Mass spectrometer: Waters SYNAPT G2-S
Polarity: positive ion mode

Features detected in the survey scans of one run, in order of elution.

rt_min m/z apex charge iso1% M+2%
14.60 136.922 1.1e2 - - -
14.60 194.939 9.9e1 - - -
14.60 236.877 9.6e1 - - -
14.60 182.955 7.8e1 - - -
14.62 210.951 1.5e2 - - -
14.62 272.930 1.3e2 - - -
14.62 153.003 1.2e2 - - -
14.62 145.990 1.1e2 - - -
14.62 314.852 9.5e1 - - -
14.65 257.227 8.9e1 - - -
14.65 229.236 8.5e1 - - -
14.65 248.940 7.8e1 - - -
14.65 320.864 7.7e1 - - -
14.67 195.120 1.4e2 - - -
14.67 168.955 1.2e2 - - -
14.67 139.963 1.1e2 - - -
14.69 212.934 1.4e2 - - -
14.69 232.908 1.4e2 - - -
14.69 245.077 1.4e2 - - -
14.69 167.928 1.2e2 - - -
14.69 135.957 1.1e2 - - -
14.69 228.945 1.0e2 - - -
14.69 238.943 8.3e1 - - -
14.69 185.029 7.7e1 - - -
14.72 203.053 1.7e2 - - -
14.72 175.131 1.6e2 - - -
14.72 192.911 1.1e2 - - -
14.72 286.889 9.6e1 - - -
14.72 208.912 9.0e1 - - -
14.73 134.974 1.8e2 - - -
14.73 134.060 1.6e2 - - -
14.73 145.102 1.6e2 - - -
14.73 102.948 1.4e2 - - -
14.73 252.145 1.3e2 - - -
14.73 251.121 1.2e2 - - -
14.73 240.888 1.2e2 - - -
14.75 319.086 1.4e2 - - -
14.75 203.016 1.4e2 - - -
14.75 230.866 1.2e2 - - -
14.75 194.925 1.1e2 - - -
